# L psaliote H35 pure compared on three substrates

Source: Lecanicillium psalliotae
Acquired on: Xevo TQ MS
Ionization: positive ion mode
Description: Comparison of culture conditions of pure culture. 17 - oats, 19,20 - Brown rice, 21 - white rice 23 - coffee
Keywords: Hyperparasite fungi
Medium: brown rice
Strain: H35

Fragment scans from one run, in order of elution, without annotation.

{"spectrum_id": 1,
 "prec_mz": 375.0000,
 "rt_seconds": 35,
 "mz_array": [360.0695,355.9260,336.0436,333.0092,311.0820,250.0383,246.0418,242.9720,228.0460,206.0398],
 "intensity_array": [305,467,267,271,1000,271,246,361,438,344]}

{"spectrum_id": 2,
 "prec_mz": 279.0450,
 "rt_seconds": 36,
 "mz_array": [260.0166,259.0068,241.0003,234.0358,232.0228,222.9778,214.0273,202.0478,201.0464,170.0385],
 "intensity_array": [73,74,71,270,236,80,129,140,1000,163]}

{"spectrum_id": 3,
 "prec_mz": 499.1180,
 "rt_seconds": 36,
 "mz_array": [364.0640,346.0553,316.0417,304.0415,292.0426,276.0480,270.0419,251.0350,250.0324,136.0600],
 "intensity_array": [70,71,143,115,135,86,69,94,1000,257]}

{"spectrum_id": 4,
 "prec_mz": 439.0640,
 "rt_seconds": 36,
 "mz_array": [375.0820,358.0717,357.0688,312.0853,311.0812,308.0955,296.0203,267.0978,250.0320,206.0406],
 "intensity_array": [619,83,429,118,1000,71,235,64,819,102]}

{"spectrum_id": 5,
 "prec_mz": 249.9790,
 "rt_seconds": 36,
 "mz_array": [232.0229,208.0390,206.0423,204.0266,188.0322,166.9555,142.0470,137.0640,136.0619,102.0133],
 "intensity_array": [134,114,1000,200,416,103,181,72,338,91]}

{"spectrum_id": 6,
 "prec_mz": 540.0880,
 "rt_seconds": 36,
 "mz_array": [523.0700,522.0649,505.0518,504.0582,478.0810,476.0599,459.0739,458.0678,402.0797,238.9722],
 "intensity_array": [387,1000,221,671,162,281,156,595,151,368]}

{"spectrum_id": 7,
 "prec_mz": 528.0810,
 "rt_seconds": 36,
 "mz_array": [510.0467,353.0623,324.0330,322.0255,302.0483,262.0075,250.0058,235.9907,217.9915,161.9705],
 "intensity_array": [352,242,184,1000,206,360,284,195,1000,237]}

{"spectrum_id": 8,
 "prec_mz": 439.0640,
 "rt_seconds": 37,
 "mz_array": [376.0852,375.0768,357.0686,312.0816,311.0806,308.0990,296.0227,294.0804,250.0301,206.0431],
 "intensity_array": [123,882,539,177,1000,142,225,104,813,97]}

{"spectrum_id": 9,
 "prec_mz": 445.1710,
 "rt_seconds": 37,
 "mz_array": [427.0327,412.0246,407.1035,371.0402,366.0290,361.0111,348.0322,328.0935,237.0200,171.0126],
 "intensity_array": [651,1000,340,611,324,335,336,314,256,700]}

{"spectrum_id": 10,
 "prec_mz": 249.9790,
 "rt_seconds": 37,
 "mz_array": [232.0198,212.9911,208.0377,207.0492,206.0422,204.0261,188.0316,142.0449,136.0624,102.0152],
 "intensity_array": [112,62,63,82,1000,112,303,183,367,102]}

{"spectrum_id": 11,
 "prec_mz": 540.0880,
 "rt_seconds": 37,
 "mz_array": [522.0613,504.0501,478.0753,476.0548,459.0596,458.0664,414.0778,238.9748,206.0460,185.9600],
 "intensity_array": [1000,511,139,157,103,541,128,287,96,116]}

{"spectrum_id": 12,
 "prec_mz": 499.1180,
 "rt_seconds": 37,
 "mz_array": [403.0304,365.0935,299.0658,273.0055,251.0423,250.0335,236.9142,232.0213,136.0662,136.0567],
 "intensity_array": [267,196,206,251,235,1000,201,201,276,314]}

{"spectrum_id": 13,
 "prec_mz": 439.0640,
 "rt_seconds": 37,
 "mz_array": [375.0786,358.0829,357.0676,357.0397,312.0856,311.0809,308.0912,296.0178,252.0295,250.0320],
 "intensity_array": [960,145,527,147,170,1000,216,263,145,908]}

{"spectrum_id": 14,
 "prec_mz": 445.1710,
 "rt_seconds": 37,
 "mz_array": [413.0202,412.0185,394.0247,359.0220,348.0332,328.1054,321.0365,320.0334,310.0046,206.0435],
 "intensity_array": [632,713,1000,898,969,663,796,592,878,786]}

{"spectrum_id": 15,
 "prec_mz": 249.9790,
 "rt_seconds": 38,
 "mz_array": [233.0132,232.0171,207.0476,206.0435,204.0264,188.0336,166.9508,142.0432,136.0619,132.0039],
 "intensity_array": [56,93,125,1000,93,247,46,104,488,78]}

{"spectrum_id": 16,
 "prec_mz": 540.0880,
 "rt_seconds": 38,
 "mz_array": [523.0609,522.0618,504.0540,476.0519,459.0575,458.0603,402.0678,389.0010,238.9720,169.9885],
 "intensity_array": [255,1000,552,286,336,903,347,282,248,262]}

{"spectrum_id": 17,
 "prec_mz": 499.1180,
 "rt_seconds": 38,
 "mz_array": [420.9669,334.0532,306.0596,301.0003,292.0460,291.9840,291.0023,250.0317,137.0636,136.0598],
 "intensity_array": [219,193,239,271,393,261,214,1000,254,416]}

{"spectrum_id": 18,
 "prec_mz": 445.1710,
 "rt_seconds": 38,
 "mz_array": [408.9735,395.0219,360.0813,347.0418,320.9822,314.0318,304.9990,300.0362,287.0134,190.9465],
 "intensity_array": [1000,353,346,442,365,746,380,353,596,346]}

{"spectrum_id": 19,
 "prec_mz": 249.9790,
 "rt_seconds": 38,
 "mz_array": [232.0199,212.9981,208.0354,206.0452,206.0346,204.0266,188.0359,142.0434,136.0615,102.0115],
 "intensity_array": [166,139,121,606,502,262,178,273,1000,202]}

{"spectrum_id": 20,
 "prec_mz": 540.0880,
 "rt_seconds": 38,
 "mz_array": [523.0672,522.0646,504.0470,476.0681,464.9208,458.0684,287.0434,250.9942,238.9740,117.0188],
 "intensity_array": [269,1000,786,221,201,979,218,311,595,223]}

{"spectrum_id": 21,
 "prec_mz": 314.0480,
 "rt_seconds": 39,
 "mz_array": [299.0825,296.0791,268.9861,267.0902,254.9153,248.0780,247.0191,233.9528,136.0627,97.0292],
 "intensity_array": [129,110,142,119,257,121,221,147,1000,258]}

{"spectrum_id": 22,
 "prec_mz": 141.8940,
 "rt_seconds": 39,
 "mz_array": [127.0576,124.9252,102.9978,102.0126,99.0585,98.0589,68.0522,68.0460],
 "intensity_array": [60,45,87,994,62,1000,63,48]}

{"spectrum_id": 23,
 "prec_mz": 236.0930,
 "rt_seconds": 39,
 "mz_array": [199.0329,199.0231,198.9779,197.0005,194.9532,193.9308,173.0098,156.9589,154.9912,150.9647],
 "intensity_array": [622,1000,840,619,984,990,537,479,563,485]}

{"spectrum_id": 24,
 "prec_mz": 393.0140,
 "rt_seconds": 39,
 "mz_array": [361.0087,333.0190,305.0208,287.0142,264.9923,264.1107,262.1297,250.0263,236.9999,220.9970],
 "intensity_array": [1000,671,540,550,462,555,618,419,462,727]}

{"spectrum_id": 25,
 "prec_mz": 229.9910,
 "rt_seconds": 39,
 "mz_array": [213.0385,212.0117,211.0135,189.0145,183.0192,182.9975,169.0262,169.0080,141.0128,125.9736],
 "intensity_array": [339,1000,589,622,334,328,508,508,562,983]}

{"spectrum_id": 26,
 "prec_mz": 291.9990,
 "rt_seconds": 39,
 "mz_array": [277.0327,274.0336,252.9890,248.0230,246.0332,244.9879,228.0422,204.9504,198.0303,184.0581],
 "intensity_array": [335,997,291,503,1000,446,757,307,486,670]}

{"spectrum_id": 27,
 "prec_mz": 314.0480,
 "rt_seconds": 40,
 "mz_array": [287.9750,247.0151,240.9874,239.0214,212.9943,182.9926,176.0022,157.0093,137.0659,136.0627],
 "intensity_array": [234,269,155,199,151,155,201,157,171,1000]}

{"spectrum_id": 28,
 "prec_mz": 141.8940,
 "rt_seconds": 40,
 "mz_array": [102.0115,100.9607,98.9535,98.0604,60.9854],
 "intensity_array": [1000,66,51,314,98]}

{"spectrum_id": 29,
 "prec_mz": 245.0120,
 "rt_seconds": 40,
 "mz_array": [229.9284,226.0505,208.0208,207.0235,201.0111,188.9069,182.9587,171.0195,148.0379,98.9756],
 "intensity_array": [487,687,835,426,730,443,427,1000,687,652]}

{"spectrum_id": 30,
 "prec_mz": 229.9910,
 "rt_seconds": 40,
 "mz_array": [213.1829,212.0206,211.0256,211.0157,197.0040,187.0662,184.0403,170.0434,166.0531,145.0068],
 "intensity_array": [521,1000,417,875,313,260,329,584,258,283]}

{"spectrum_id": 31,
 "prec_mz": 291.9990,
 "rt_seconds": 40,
 "mz_array": [277.0329,274.0378,274.0188,246.0369,231.0847,228.0418,222.0069,184.0548,146.9787,145.0083],
 "intensity_array": [306,684,491,592,208,1000,214,467,440,257]}

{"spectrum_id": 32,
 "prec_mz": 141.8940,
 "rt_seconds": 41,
 "mz_array": [124.9144,121.0028,120.0241,104.0148,102.0124,101.9892,100.9553,98.0590,68.0506,60.9877],
 "intensity_array": [112,87,86,75,987,79,134,1000,157,386]}

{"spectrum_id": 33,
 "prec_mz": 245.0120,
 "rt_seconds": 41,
 "mz_array": [242.2710,228.0460,227.0214,226.0496,221.0441,199.0282,188.9110,158.9859,158.0701,157.0053],
 "intensity_array": [1000,824,896,392,327,366,403,615,281,275]}

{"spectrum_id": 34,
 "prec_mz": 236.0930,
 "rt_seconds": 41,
 "mz_array": [216.9772,198.9810,197.9883,195.0260,193.9339,185.0098,156.9741,156.9558,154.9933,142.9854],
 "intensity_array": [362,778,403,362,516,682,647,1000,445,660]}

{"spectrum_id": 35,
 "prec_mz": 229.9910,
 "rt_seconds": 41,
 "mz_array": [213.0324,212.0188,211.9952,211.0191,197.0160,188.0225,182.9985,166.0469,155.0074,133.1160],
 "intensity_array": [333,321,293,702,587,333,729,1000,271,405]}

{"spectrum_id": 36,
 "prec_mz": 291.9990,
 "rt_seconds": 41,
 "mz_array": [274.0345,260.0223,254.0355,246.0331,236.9954,235.0493,228.0459,196.0055,182.8850,170.9163],
 "intensity_array": [1000,234,189,284,200,211,466,347,213,224]}

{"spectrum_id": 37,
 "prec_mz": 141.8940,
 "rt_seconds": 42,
 "mz_array": [128.0577,124.9218,120.0226,115.0555,108.9215,103.0218,102.0128,102.0044,98.0617,60.9871],
 "intensity_array": [72,52,94,72,72,63,1000,300,483,413]}

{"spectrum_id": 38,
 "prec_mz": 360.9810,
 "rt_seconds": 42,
 "mz_array": [343.0527,323.0479,272.9897,250.0237,238.8767,185.0029,172.9825,171.0160,160.9524,113.0366],
 "intensity_array": [850,569,599,509,473,1000,477,617,671,934]}

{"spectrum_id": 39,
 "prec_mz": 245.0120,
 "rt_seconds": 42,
 "mz_array": [227.0271,227.0146,211.0273,203.0188,188.9047,185.0184,183.0294,156.0182,145.0082,134.1122],
 "intensity_array": [1000,628,409,665,520,585,464,533,623,492]}

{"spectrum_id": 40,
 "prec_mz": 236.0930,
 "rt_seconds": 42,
 "mz_array": [217.0318,196.9998,194.9533,191.9985,184.0907,181.0071,175.9191,156.9602,141.0238,100.9347],
 "intensity_array": [506,597,753,330,688,333,330,1000,407,385]}

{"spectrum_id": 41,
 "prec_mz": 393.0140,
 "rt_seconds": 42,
 "mz_array": [349.0618,335.0028,333.0215,321.0146,311.1750,305.0190,292.0438,263.0246,242.9764,188.9884],
 "intensity_array": [760,788,1000,575,962,818,852,515,673,742]}

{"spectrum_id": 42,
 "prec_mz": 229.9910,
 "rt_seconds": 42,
 "mz_array": [218.9955,215.0344,212.0215,211.0194,190.0506,189.0374,183.0256,170.0393,168.0034,166.0468],
 "intensity_array": [667,496,842,1000,558,546,640,749,661,788]}

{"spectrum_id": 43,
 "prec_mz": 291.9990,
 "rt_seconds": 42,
 "mz_array": [274.0309,255.0104,253.0322,246.0333,242.0343,228.0456,219.9740,217.0550,184.0564,166.9506],
 "intensity_array": [649,461,364,299,343,1000,330,351,612,343]}

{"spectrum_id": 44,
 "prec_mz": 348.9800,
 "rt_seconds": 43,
 "mz_array": [269.9900,250.9778,243.0064,232.0636,227.0020,216.0599,215.0052,181.0044,171.0233,145.0023],
 "intensity_array": [245,268,490,271,253,319,544,455,1000,536]}

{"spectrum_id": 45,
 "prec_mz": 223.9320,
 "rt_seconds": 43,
 "mz_array": [207.0308,187.0212,185.0008,183.0233,160.9563,141.0089,140.9926,139.9630,139.0321,97.9702],
 "intensity_array": [158,463,1000,424,149,159,153,134,216,151]}

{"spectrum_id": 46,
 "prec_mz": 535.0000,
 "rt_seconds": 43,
 "mz_array": [520.0615,492.9801,488.9818,474.0533,460.9945,460.9781,432.9964,432.9794,378.0874,375.0233],
 "intensity_array": [253,240,1000,221,625,807,183,243,193,260]}

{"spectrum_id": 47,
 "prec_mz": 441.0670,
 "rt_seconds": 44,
 "mz_array": [405.0558,332.0140,330.9999,319.0692,317.0049,265.0102,201.0333,187.0191,174.9721,145.0048],
 "intensity_array": [374,866,951,435,667,708,302,364,305,1000]}

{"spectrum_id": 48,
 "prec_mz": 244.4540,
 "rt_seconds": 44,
 "mz_array": [227.0251,211.0152,210.9965,199.0305,194.0281,189.9817,188.9090,185.0111,157.0029,102.9944],
 "intensity_array": [743,541,627,1000,589,834,760,638,523,532]}

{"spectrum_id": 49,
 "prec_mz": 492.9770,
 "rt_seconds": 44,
 "mz_array": [478.9776,475.0009,464.9787,436.9915,389.9971,387.0302,347.0278,317.0113,287.9605,197.0154],
 "intensity_array": [238,245,1000,423,234,392,217,231,308,274]}

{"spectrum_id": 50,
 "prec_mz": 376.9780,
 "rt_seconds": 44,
 "mz_array": [361.0088,335.0399,321.0101,305.0125,303.0027,251.9725,251.0525,248.0420,199.0190,187.0229],
 "intensity_array": [478,1000,296,379,377,348,299,312,510,750]}

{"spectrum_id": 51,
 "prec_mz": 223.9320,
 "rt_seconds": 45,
 "mz_array": [209.0134,208.1011,207.0261,204.9517,187.0124,185.0079,184.9926,183.0252,178.9749,169.0112],
 "intensity_array": [763,356,417,403,728,550,888,1000,328,389]}

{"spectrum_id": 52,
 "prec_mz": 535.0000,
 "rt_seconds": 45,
 "mz_array": [492.9696,488.9926,488.9725,475.0628,475.0040,474.0628,460.9863,433.0019,427.4453,136.0637],
 "intensity_array": [211,369,573,217,464,228,1000,232,232,323]}

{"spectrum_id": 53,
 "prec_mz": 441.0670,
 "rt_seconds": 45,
 "mz_array": [359.0740,332.0041,331.0006,326.9864,317.0051,312.0112,309.0261,304.0160,303.0100,231.0419],
 "intensity_array": [181,345,1000,89,799,88,110,96,588,133]}

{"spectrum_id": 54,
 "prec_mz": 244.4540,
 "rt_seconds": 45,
 "mz_array": [227.0299,212.9892,199.0335,197.0190,188.9066,185.0142,181.9998,173.0148,156.0219,137.0208],
 "intensity_array": [658,168,372,155,1000,371,226,344,226,219]}

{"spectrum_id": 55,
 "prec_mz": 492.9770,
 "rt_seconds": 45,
 "mz_array": [479.0035,464.9795,451.0062,449.0254,408.2999,363.0221,349.0157,332.0053,331.3804,331.0003],
 "intensity_array": [591,1000,587,916,308,738,362,333,423,587]}

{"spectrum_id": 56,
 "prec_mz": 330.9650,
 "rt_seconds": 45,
 "mz_array": [313.0457,295.9021,293.0258,261.9903,250.0448,250.0164,238.0086,237.0190,212.9137,183.0062],
 "intensity_array": [438,317,1000,362,375,585,496,558,322,344]}

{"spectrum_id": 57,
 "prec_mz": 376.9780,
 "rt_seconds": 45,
 "mz_array": [361.0106,337.1720,321.0162,317.0043,305.0431,303.0087,289.0514,259.0836,233.0338,179.0034],
 "intensity_array": [260,574,353,387,418,1000,243,406,267,239]}

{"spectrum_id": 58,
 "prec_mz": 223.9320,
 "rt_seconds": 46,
 "mz_array": [187.0183,185.0033,183.0238,183.0123,182.9890,181.9877,165.0183,156.9178,155.0291,140.9895],
 "intensity_array": [344,318,1000,313,278,217,350,201,270,221]}

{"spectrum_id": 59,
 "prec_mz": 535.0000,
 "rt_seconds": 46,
 "mz_array": [488.9839,460.9781,445.9922,443.0576,417.0457,415.0487,391.0182,375.0302,349.0015,331.0060],
 "intensity_array": [482,596,541,1000,442,336,502,381,398,446]}

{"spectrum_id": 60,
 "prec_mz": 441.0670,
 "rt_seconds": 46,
 "mz_array": [377.0061,361.0089,349.0123,332.0074,331.0022,318.0110,317.0051,304.0080,303.0107,187.0191],
 "intensity_array": [62,75,70,256,1000,89,748,57,631,72]}
